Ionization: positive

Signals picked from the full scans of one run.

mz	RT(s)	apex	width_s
158.963	24	8.3e1	19
158.960	29	8.2e1	4
444.833	42	1.1e2	4
109.997	43	7.8e2	3
223.986	43	5.4e2	3
182.959	43	4.8e2	4
640.880	43	3.3e2	4
112.006	43	3.3e2	5
669.836	43	2.4e2	4
639.884	43	2.4e2	4
671.835	43	2.4e2	3
638.881	43	2.4e2	4
225.988	43	2.2e2	3
382.928	43	2.2e2	4
642.874	43	2.1e2	3
114.988	43	2.0e2	5
184.960	43	1.9e2	4
672.833	43	1.8e2	3
183.963	43	1.7e2	4
268.948	43	1.7e2	4
384.927	43	1.7e2	4
128.020	43	1.6e2	5
415.881	43	1.4e2	3
269.949	43	7.9e1	4
213.914	43	4.1e2	4
254.941	43	3.6e2	4
111.009	43	3.3e2	5
413.884	43	2.4e2	4
641.876	43	2.4e2	3
670.837	43	2.2e2	4
299.902	43	1.5e2	4
112.968	43	1.5e2	4
202.972	43	1.4e2	4
201.975	43	1.3e2	4
215.914	43	1.0e2	3
555.856	43	8.7e1	3
524.899	43	8.2e1	4
140.960	44	3.8e2	4
200.973	44	3.5e2	4
224.990	44	1.9e2	4
414.882	44	1.1e2	4
214.916	44	1.1e2	5
643.857	44	9.9e1	3
270.946	44	8.4e1	4
151.036	44	1.5e2	5
320.864	46	9.9e2	2
322.865	46	4.5e2	2
236.905	46	2.7e2	2
656.712	46	1.1e2	2
526.756	47	3.6e2	3
274.873	47	2.9e2	3
510.786	47	8.5e1	3
544.728	47	4.9e2	3
442.797	47	2.6e2	3
464.732	47	2.1e2	2
718.610	47	2.1e2	2
800.573	47	1.8e2	2
784.601	47	1.7e2	4
190.914	47	1.2e2	3
358.834	47	9.9e1	3
1054.452	47	9.0e1	3
290.842	48	2.5e3	2
206.878	48	1.6e3	3
122.922	48	1.0e3	3
542.728	48	9.0e2	3
292.846	48	8.1e2	4
458.768	48	8.0e2	3
208.885	48	5.3e2	3
460.767	48	3.9e2	3
632.651	48	3.0e2	3
124.924	48	2.2e2	4
634.647	48	2.0e2	2
374.807	48	1.7e2	3
796.605	48	1.2e2	3
780.626	48	9.1e1	3
622.637	48	9.0e1	3
208.973	49	6.0e2	3
112.896	49	5.8e2	2
204.870	49	3.3e2	2
175.118	50	1.9e2	2
185.031	50	3.3e2	4
171.018	50	1.9e2	2
184.072	50	1.1e2	3
105.112	50	8.7e1	3
186.017	51	1.9e2	3
148.055	51	6.3e2	3
130.045	51	5.1e2	3
102.054	51	1.6e2	4
147.075	52	3.7e2	4
215.019	52	1.6e2	4
104.070	52	1.1e2	2
149.065	52	8.1e1	3
252.975	52	8.0e1	3
219.025	53	1.9e2	5
455.115	53	3.2e2	3
249.035	53	8.8e1	3
263.013	55	7.6e2	9
247.043	55	1.1e2	11
116.065	55	5.5e2	2
148.060	55	3.2e2	5
161.092	55	1.1e2	5
543.127	56	9.9e2	4
383.078	56	7.8e2	7
335.064	56	4.2e2	2
490.178	56	2.9e2	4
489.193	56	2.1e2	3
867.262	56	1.0e2	2
685.234	56	9.4e1	2
276.116	56	6.5e2	3
325.110	56	4.4e2	2
127.038	56	2.7e2	3
343.124	56	2.0e2	2
145.049	56	1.6e2	3
123.056	56	1.4e2	2
289.093	56	1.1e2	3
381.055	57	3.3e3	3
383.080	57	7.1e2	3
365.104	57	5.0e2	6
723.194	57	4.1e2	4
1065.314	57	1.7e2	3
738.148	57	1.2e2	3
476.171	57	1.1e2	6
525.156	57	8.0e1	3
503.209	57	1.6e2	3
643.166	57	9.3e1	3
460.202	58	2.8e2	3
118.085	58	2.7e2	4
797.135	58	9.4e1	4
277.032	59	1.7e2	8
517.005	59	1.4e2	6
242.990	67	2.4e2	7
277.968	68	8.0e1	6
118.085	78	2.3e2	4
484.118	79	1.8e2	3
349.073	79	1.7e2	4
277.031	79	1.5e2	4
161.091	79	1.2e2	2
146.092	79	8.1e1	2
150.058	85	1.8e2	6
133.033	85	1.0e2	6
449.979	89	8.2e1	4
169.011	90	2.2e2	7
242.990	90	2.1e2	8
222.061	91	8.3e1	7
393.983	92	3.0e2	7
440.978	92	8.2e1	4
111.008	92	7.9e1	8
437.973	93	2.4e2	7
139.002	93	2.1e2	8
438.979	93	1.8e2	7
157.014	93	8.6e1	10
129.017	94	2.3e2	8
337.089	100	9.0e1	7
166.060	106	8.4e1	7
165.050	107	5.3e2	4
123.041	107	5.0e2	6
322.083	108	3.7e2	4
643.169	108	2.4e2	3
130.050	108	8.8e1	5
330.060	108	1.5e2	4
332.132	109	3.0e2	3
113.034	110	1.0e2	3
182.074	112	7.8e2	2
165.051	112	5.4e2	4
136.074	112	3.2e2	4
613.157	112	2.5e2	3
183.085	112	1.4e2	4
147.043	112	1.2e2	4
484.116	112	8.0e1	5
307.077	113	2.8e2	4
346.055	113	1.6e2	3
101.022	113	2.2e2	4
408.000	113	1.7e2	3
132.096	117	5.7e2	3
269.109	119	3.9e2	4
136.060	119	3.6e2	3
132.093	122	7.0e2	2
152.056	122	1.8e2	3
133.107	123	1.2e2	3
284.100	123	9.4e1	3
346.112	127	1.3e2	3
229.155	130	1.8e2	3
261.144	131	1.0e2	2
158.964	141	8.3e1	4
120.074	152	7.7e2	4
167.091	153	2.5e2	4
121.085	153	1.9e2	3
131.049	153	1.2e2	2
137.060	155	9.4e1	3
384.115	158	1.9e2	2
370.003	158	7.8e1	4
220.116	162	4.3e2	4
219.135	164	1.4e2	3
158.962	165	9.7e1	45
219.051	167	1.4e2	4
158.964	168	9.5e1	4
219.049	171	1.7e2	4
203.138	171	9.5e1	2
235.146	174	8.1e1	3
474.170	176	5.3e2	3
